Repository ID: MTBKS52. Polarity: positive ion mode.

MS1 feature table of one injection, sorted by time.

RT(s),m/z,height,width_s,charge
846,128.955,7.0e0,3,-
847,186.984,3.4e1,4,-
847,466.422,1.8e1,4,-
847,256.914,1.4e1,4,-
847,137.965,1.2e1,8,-
847,224.991,8.1e0,4,-
847,443.325,6.1e0,5,-
847,142.991,2.1e1,5,-
847,117.965,1.9e1,7,-
847,352.326,1.3e1,4,-
847,101.966,9.1e0,6,-
848,100.013,2.3e1,16,-
848,730.584,6.1e0,3,-
849,138.976,1.6e1,8,-
849,144.983,1.6e1,7,-
849,154.966,1.1e1,3,-
849,746.567,1.0e1,3,-
849,703.551,9.1e0,3,-
849,707.514,7.7e0,6,-
850,140.999,4.0e1,15,-
850,125.965,6.7e0,5,-
850,115.968,3.0e1,10,-
850,185.990,1.2e1,4,-
850,114.076,8.1e0,5,-
850,538.533,7.1e0,4,-
850,171.151,5.1e0,4,-
851,112.519,3.6e1,45,-
851,566.564,9.3e0,7,-
851,102.091,6.2e0,9,-
852,115.964,2.6e1,9,-
852,137.970,1.2e1,4,-
852,101.011,1.1e1,12,-
852,453.789,9.1e0,4,-
852,663.475,8.1e0,3,-
852,338.349,7.1e0,7,-
852,154.978,1.2e1,3,-
852,578.561,1.1e1,4,-
853,103.962,6.1e0,5,-
853,614.497,1.3e1,4,-
854,531.378,7.4e0,3,-
854,140.995,3.9e1,6,-
854,223.994,3.3e1,10,-
854,165.996,1.2e1,6,-
854,102.507,7.1e0,7,-
855,102.126,1.2e1,3,-
856,158.968,1.3e1,5,-
856,570.468,1.6e1,5,-
856,140.474,6.1e0,5,-
857,620.616,8.1e0,4,-
857,536.496,6.9e0,4,-
858,531.389,8.1e0,4,-
858,506.461,7.1e0,5,-
858,496.482,7.1e0,4,-
859,548.530,9.1e0,4,-
859,153.963,8.1e0,4,-
859,140.997,4.4e1,5,-
860,245.888,3.2e1,7,-
860,114.014,9.7e0,4,-
860,102.129,9.1e0,5,-
860,114.077,8.1e0,4,-
860,161.969,6.1e0,4,-
860,534.514,5.1e0,3,-
861,117.960,1.8e1,13,-
861,101.509,1.7e1,20,-
861,158.965,1.6e1,5,-
861,480.456,1.2e1,5,-
861,247.886,8.1e0,5,-
861,142.996,2.4e1,7,-
861,112.961,6.1e0,4,-
862,144.992,1.4e1,4,-
862,137.965,1.1e1,6,-
862,125.982,6.1e0,8,-
862,115.969,3.2e1,3,-
862,452.417,9.4e0,4,-
862,592.588,7.1e0,5,-
862,102.511,5.1e0,4,-
863,145.956,2.4e1,4,-
863,125.977,9.1e0,4,-
863,580.570,9.1e0,4,-
864,154.980,1.4e1,2,-
864,574.553,7.1e0,5,-
864,662.658,7.1e0,5,-
864,548.518,6.5e0,3,-
864,510.459,1.1e1,5,-
865,540.554,9.7e0,5,-
865,101.968,8.1e0,4,-
865,650.635,7.1e0,5,-
865,102.095,7.1e0,7,-
866,142.995,2.0e1,5,-
866,102.129,1.2e1,3,-
866,554.574,1.0e1,2,-
866,578.561,9.1e0,3,-
867,101.073,2.7e1,5,-
867,690.686,6.1e0,4,-
867,114.076,1.1e1,12,-
867,484.492,6.1e0,3,-
868,223.994,2.9e1,8,-
868,592.574,1.3e1,5,-
868,117.963,1.1e1,7,-
869,115.967,2.8e1,7,-
